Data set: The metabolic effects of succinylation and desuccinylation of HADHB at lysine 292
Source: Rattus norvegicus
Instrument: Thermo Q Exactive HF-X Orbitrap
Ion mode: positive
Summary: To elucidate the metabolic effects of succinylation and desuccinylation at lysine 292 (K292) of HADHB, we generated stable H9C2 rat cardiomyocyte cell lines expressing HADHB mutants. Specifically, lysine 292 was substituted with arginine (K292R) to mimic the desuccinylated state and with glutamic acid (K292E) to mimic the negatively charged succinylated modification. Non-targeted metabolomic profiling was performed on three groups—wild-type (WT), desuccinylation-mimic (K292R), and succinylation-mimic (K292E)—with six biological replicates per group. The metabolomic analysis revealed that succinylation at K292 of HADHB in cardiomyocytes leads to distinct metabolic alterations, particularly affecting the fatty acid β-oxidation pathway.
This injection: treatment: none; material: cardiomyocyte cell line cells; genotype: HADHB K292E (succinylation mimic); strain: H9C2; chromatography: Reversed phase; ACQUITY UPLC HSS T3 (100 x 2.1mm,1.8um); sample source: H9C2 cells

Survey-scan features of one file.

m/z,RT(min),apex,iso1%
187.0649,1.34,1.2e6,-
111.0919,1.34,1.1e6,-
86.0605,1.35,8.5e6,-
195.0649,1.35,4.8e6,-
142.0264,1.35,3.2e6,-
275.8321,1.35,2.0e6,52
150.0775,1.35,1.7e6,-
129.0662,1.35,1.1e6,-
121.1014,1.35,1.0e6,-
271.0917,1.37,9.3e6,16
220.1181,1.37,6.2e6,-
288.6791,1.37,5.7e6,35
208.1122,1.37,4.7e6,-
110.0604,1.37,2.5e6,-
116.9949,1.37,1.3e6,-
215.1640,1.37,1.1e6,-
294.1797,1.37,1.1e6,-
142.1226,1.37,1.0e6,-
214.0247,1.37,9.6e5,-
262.1645,1.37,9.6e5,-
96.0454,1.37,9.3e5,-
300.6769,1.38,1.0e7,25
221.0923,1.38,1.0e7,12
189.1235,1.38,1.0e7,9
452.2511,1.38,6.4e6,23
172.9566,1.38,3.8e6,-
203.0816,1.38,3.6e6,-
381.2145,1.38,3.5e6,-
250.1530,1.38,3.4e6,-
314.0919,1.38,1.7e6,-
658.8902,1.38,1.6e6,-
260.1682,1.38,1.5e6,-
97.0289,1.38,1.3e6,-
293.0746,1.38,1.3e6,-
139.0502,1.38,1.3e6,-
234.1337,1.38,1.2e6,-
225.1172,1.38,1.2e6,-
149.0962,1.38,1.0e6,-
237.6378,1.39,3.6e6,-
219.1335,1.39,3.6e6,-
405.0096,1.39,1.5e6,-
183.6101,1.39,1.4e6,-
217.1558,1.39,1.2e6,-
98.9771,1.39,9.9e5,-
153.0405,1.40,3.9e6,-
137.6101,1.40,1.5e6,-
213.9827,1.40,1.5e6,-
129.0544,1.40,1.4e6,-
593.7470,1.40,1.3e6,-
266.7928,1.40,1.2e6,-
201.6387,1.42,2.6e6,-
251.1498,1.42,1.5e6,-
307.0651,1.42,1.5e6,-
210.1285,1.42,1.4e6,-
419.3162,1.42,1.1e6,-
109.5219,1.42,1.0e6,-
270.9333,1.42,8.8e5,-
359.6942,1.43,2.6e6,32
285.0827,1.43,2.5e6,-
656.2849,1.43,1.7e6,-
151.0969,1.44,6.3e6,-
168.1234,1.44,2.8e6,-
231.0834,1.44,2.2e6,-
287.4584,1.44,1.2e6,-
340.0636,1.44,1.1e6,-
187.1076,1.44,9.2e5,-
162.0583,1.45,9.2e6,-
286.7907,1.45,7.3e6,-
429.6838,1.45,1.6e6,39
528.2504,1.45,9.2e5,-
189.0524,1.47,1.3e6,-
87.0446,1.48,7.3e6,-
153.0110,1.48,9.5e5,-
234.9570,1.49,4.3e6,-
287.1259,1.49,3.3e6,-
389.1307,1.49,2.9e6,25
536.1651,1.49,1.6e6,-
227.0456,1.49,1.1e6,-
537.1659,1.49,9.2e5,-
115.9645,1.49,9.2e5,-
249.1261,1.50,9.5e5,-
378.1331,1.52,3.1e6,-
290.0859,1.53,4.0e6,15
161.0188,1.53,3.4e6,-
224.1281,1.53,2.9e6,-
208.0052,1.53,2.6e6,-
150.0552,1.53,1.7e6,-
247.1289,1.53,1.2e6,-
119.0355,1.53,1.0e6,-
191.1048,1.53,9.8e5,-
158.9863,1.53,9.6e5,-
210.0091,1.54,1.5e6,-
332.9340,1.54,1.4e6,-
109.5218,1.54,1.2e6,-
529.9882,1.54,9.0e5,-
198.0038,1.55,3.0e6,-
102.5359,1.55,1.2e6,-
131.9744,1.55,1.2e6,-
215.6422,1.55,9.1e5,-
116.0531,1.57,3.8e6,-
100.1125,1.57,2.8e6,-
94.1039,1.57,1.8e6,-
115.0392,1.57,1.2e6,-
262.6389,1.57,1.1e6,-
198.0975,1.57,1.0e6,-
237.9784,1.57,1.0e6,-
245.0771,1.57,9.7e5,-
200.0919,1.57,8.9e5,-
187.0648,1.58,1.1e6,-
173.1172,1.58,1.0e6,-
161.0959,1.58,1.0e6,-
80.0500,1.59,1.1e7,-
611.1829,1.59,1.0e6,-
614.1621,1.60,1.0e6,-
529.9816,1.60,9.4e5,-
76.0649,1.60,8.8e5,-
183.0809,1.62,6.5e6,-
127.0756,1.62,2.0e6,-
94.1039,1.62,1.9e6,-
233.1498,1.62,1.8e6,-
146.0191,1.62,9.9e5,-
229.0272,1.62,9.5e5,-
131.1179,1.63,4.6e6,-
167.0557,1.63,9.0e5,-
85.0765,1.64,3.1e6,-
90.0918,1.64,2.0e6,-
317.1144,1.65,1.0e6,-
144.0239,1.65,1.0e6,-
113.0713,1.65,9.2e5,-
90.5265,1.67,6.3e6,-
256.2635,1.67,1.1e6,-
164.0297,1.67,9.6e5,-
186.0343,1.68,7.0e6,-
82.5377,1.68,1.5e6,-
171.1007,1.68,1.4e6,-
158.0128,1.68,1.3e6,-
339.1933,1.68,9.3e5,-
137.0962,1.68,9.3e5,-
163.1245,1.68,9.0e5,-
164.0736,1.69,5.0e6,-
195.0056,1.69,3.2e6,-
186.9952,1.69,3.1e6,-
127.0870,1.69,1.3e6,-
112.8960,1.69,1.3e6,-
268.9982,1.69,1.1e6,-
238.8258,1.69,1.1e6,-
251.0002,1.69,1.0e6,-
149.0160,1.69,9.7e5,-
252.1097,1.70,5.2e6,-
126.0553,1.70,2.7e6,-
155.1069,1.70,2.1e6,-
103.0582,1.70,1.9e6,-
140.0021,1.72,2.5e6,-
186.0758,1.72,2.3e6,-
99.5126,1.72,1.9e6,-
192.7884,1.73,6.5e6,61
620.9345,1.73,5.6e6,-
591.9819,1.73,3.2e6,-
223.0641,1.73,2.9e6,-
150.0269,1.73,2.8e6,-
215.4866,1.73,2.5e6,-
283.1642,1.73,2.3e6,-
77.0393,1.73,1.8e6,-
330.0092,1.73,1.8e6,-
139.9879,1.73,1.7e6,-
208.1184,1.73,1.7e6,-
139.0755,1.73,1.6e6,-
166.6518,1.73,1.3e6,-
199.1690,1.74,4.6e6,-
258.1631,1.74,2.3e6,-
250.1283,1.74,2.2e6,-
167.1065,1.74,2.2e6,-
323.0693,1.74,1.8e6,-
201.0885,1.74,1.6e6,-
371.1009,1.74,1.4e6,-
165.5238,1.74,1.2e6,-
185.0488,1.75,4.8e6,-
121.0650,1.75,4.1e6,-
214.9877,1.75,3.7e6,-
272.1103,1.75,3.4e6,-
204.0869,1.75,3.2e6,-
105.0703,1.75,3.0e6,-
125.0961,1.75,2.2e6,-
280.0268,1.75,1.9e6,-
262.8078,1.75,1.4e6,-
102.1115,1.75,1.3e6,-
111.0442,1.75,1.3e6,-
121.0771,1.75,1.2e6,-
219.1746,1.75,1.1e6,-
144.0805,1.76,7.1e6,-
286.7908,1.76,5.9e6,-
138.0914,1.76,5.6e6,-
93.0704,1.76,5.5e6,-
119.0734,1.76,3.8e6,-
121.0786,1.76,3.2e6,-
134.0270,1.76,2.2e6,-
129.0546,1.76,2.2e6,-
79.0549,1.76,2.1e6,-
318.1895,1.76,2.0e6,-
226.0242,1.76,2.0e6,-
189.1121,1.76,1.7e6,-
355.0703,1.76,1.7e6,-
88.0222,1.76,1.6e6,-
145.1222,1.76,1.2e6,-
102.0470,1.78,4.1e6,-
288.8271,1.78,2.6e6,-
190.0863,1.78,2.4e6,-
288.6790,1.78,2.3e6,-
207.1130,1.78,2.2e6,-
260.1606,1.78,2.0e6,-
207.6390,1.78,1.9e6,-
209.0922,1.78,1.7e6,-
196.9905,1.78,1.6e6,-
129.0663,1.78,1.0e6,-
166.1127,1.79,2.3e6,-
148.0755,1.79,1.8e6,-
165.5304,1.79,1.7e6,-
181.9929,1.79,1.6e6,-
89.0795,1.79,1.3e6,-
230.6480,1.79,1.2e6,-
83.0498,1.79,1.2e6,-
593.1573,1.79,9.6e5,-
147.1129,1.80,8.6e6,-
165.0513,1.80,1.7e6,-
203.0895,1.80,1.5e6,-
200.0230,1.80,1.5e6,-
85.0847,1.80,1.1e6,-
116.1075,1.80,9.5e5,-
143.0692,1.80,9.3e5,-
113.9639,1.81,4.0e6,-
300.5119,1.81,4.0e6,-
329.4275,1.81,2.1e6,-
204.2269,1.81,2.0e6,-
232.6546,1.81,1.9e6,-
242.1182,1.81,1.5e6,-
112.0508,1.81,1.1e6,-
240.1088,1.81,1.0e6,-
229.0989,1.81,9.7e5,-
122.0967,1.83,9.7e6,-
633.7865,1.83,3.4e6,65
277.1500,1.83,2.7e6,-
259.0926,1.83,2.1e6,-
196.0039,1.83,1.8e6,-
82.5377,1.83,1.5e6,-
237.0871,1.83,1.3e6,-
115.0392,1.83,1.3e6,-
139.0756,1.83,1.1e6,-
171.1007,1.83,9.9e5,-
229.1430,1.83,9.4e5,-
127.0502,1.84,5.3e6,-
438.9011,1.84,3.8e6,81
157.0472,1.84,2.0e6,-
515.2908,1.84,1.8e6,-
130.4922,1.84,1.8e6,-
309.8713,1.84,1.4e6,-
219.1110,1.84,1.3e6,-
268.9980,1.84,1.3e6,-
329.6776,1.84,1.2e6,-
200.8066,1.84,1.0e6,-
205.0086,1.84,9.2e5,-
280.1288,1.85,3.8e6,-
215.0485,1.85,2.1e6,-
301.6881,1.85,1.7e6,-
109.0453,1.85,1.5e6,-
135.1170,1.85,1.3e6,-
328.1382,1.85,9.8e5,-
104.9929,1.86,8.5e6,-
201.4617,1.86,8.3e6,34
529.9816,1.86,1.4e6,-
347.5251,1.86,1.0e6,-
212.4533,1.88,2.5e6,-
96.9224,1.88,9.1e5,-
84.0449,1.89,5.4e6,-
310.8547,1.89,2.0e6,-
103.0586,1.89,1.9e6,-
317.6749,1.89,1.7e6,-
177.1021,1.89,1.3e6,-
253.1183,1.89,1.2e6,-
286.5071,1.89,1.0e6,-
135.0808,1.89,9.8e5,-
173.1172,1.89,9.4e5,-
542.3282,1.89,9.4e5,-
113.0171,1.89,9.2e5,-
271.6676,1.90,8.7e6,33
224.6316,1.90,3.2e6,-
331.8411,1.90,1.6e6,-
265.1535,1.90,1.5e6,-
238.1656,1.90,1.5e6,-
324.1988,1.90,1.4e6,-
290.6450,1.90,1.3e6,-
455.7721,1.90,1.1e6,-
304.1831,1.91,9.1e6,42
212.1183,1.91,7.6e6,-
337.5409,1.91,2.5e6,39
387.6974,1.91,2.2e6,-
497.2583,1.91,2.0e6,43
251.1412,1.91,1.8e6,-
180.1175,1.91,1.8e6,-
233.0993,1.91,1.5e6,-
252.1544,1.91,1.3e6,-
221.0925,1.91,9.8e5,-
212.7856,1.91,9.1e5,-
329.1998,1.93,2.3e6,68
428.7250,1.93,2.0e6,-
384.2282,1.93,1.6e6,-
383.9777,1.93,1.5e6,-
120.9665,1.93,1.2e6,-
359.2112,1.93,1.1e6,-
125.0600,1.93,9.5e5,-
206.0404,1.93,9.0e5,-
286.4944,1.94,2.9e6,38
291.8395,1.94,1.5e6,-
365.7077,1.94,1.1e6,-
225.1495,1.94,1.1e6,-
297.8426,1.94,1.1e6,-
287.1655,1.94,1.0e6,-
305.5226,1.94,1.0e6,-
256.2639,1.94,9.9e5,-
253.1441,1.95,5.8e6,16
401.2132,1.95,2.4e6,61
128.0710,1.95,2.2e6,-
151.0617,1.95,1.9e6,-
419.2418,1.95,1.7e6,-
216.6452,1.95,1.7e6,-
175.0866,1.95,1.2e6,-
258.8112,1.95,1.1e6,-
289.0901,1.95,1.1e6,-
100.0760,1.96,8.3e6,-
208.6476,1.96,5.6e6,19
257.1604,1.96,5.5e6,54
396.0908,1.96,5.3e6,20
257.4096,1.96,3.5e6,-
529.2693,1.96,3.2e6,84
262.1733,1.96,2.7e6,-
85.5909,1.96,2.1e6,-
275.1813,1.96,1.4e6,-
291.6846,1.96,1.4e6,-
312.6803,1.96,1.3e6,-
283.0879,1.96,1.3e6,-
214.6477,1.96,1.3e6,-
313.2354,1.96,1.1e6,-
397.1788,1.96,1.0e6,-
81.0535,1.96,9.4e5,-
174.1128,1.96,9.0e5,-
195.1145,1.98,3.1e6,-
261.1444,1.98,2.2e6,-
235.8099,1.98,2.1e6,-
231.2073,1.98,2.0e6,-
390.2280,1.98,2.0e6,-
310.1775,1.98,1.8e6,-
335.1999,1.98,1.7e6,-
223.1071,1.98,1.6e6,-
597.2728,1.98,1.4e6,-
351.6337,1.98,1.4e6,-
534.6164,1.99,4.2e6,80
478.7849,1.99,3.2e6,41
354.0778,1.99,2.5e6,-
208.7897,1.99,2.2e6,-
497.1147,1.99,1.2e6,-
357.0975,1.99,1.1e6,-
242.1867,1.99,1.0e6,-
345.6830,1.99,1.0e6,-
146.1174,2.00,6.9e6,-
508.0049,2.00,4.9e6,-
158.0354,2.00,2.1e6,-
239.0899,2.00,1.4e6,-
434.4732,2.01,8.9e6,-
196.0969,2.01,8.1e6,-
434.2215,2.01,7.8e6,46
258.0748,2.01,2.7e6,-
178.5489,2.01,2.7e6,-
412.7139,2.01,2.4e6,-
220.1431,2.01,2.2e6,-
234.0800,2.01,2.1e6,-
579.2944,2.01,1.7e6,-
434.9743,2.01,1.5e6,-
203.1112,2.01,1.5e6,-
578.6274,2.01,1.5e6,-
344.5817,2.01,1.0e6,-
372.0136,2.01,9.6e5,-
429.0390,2.01,9.6e5,-
124.0590,2.01,8.9e5,-
167.0831,2.01,8.9e5,-
512.2667,2.03,2.4e6,-
412.4650,2.03,2.3e6,-
341.8446,2.03,2.0e6,-
688.1539,2.03,1.7e6,-
294.9154,2.03,1.6e6,-
221.4794,2.03,1.3e6,-
201.1478,2.03,1.2e6,-
461.2109,2.04,6.8e6,19
264.0814,2.04,4.4e6,-
233.0783,2.04,3.5e6,-
94.1040,2.04,2.4e6,-
428.7485,2.04,2.1e6,-
460.1927,2.04,2.1e6,-
296.1759,2.04,2.0e6,-
170.5623,2.04,1.9e6,-
140.0686,2.04,1.8e6,-
282.1191,2.04,1.3e6,-
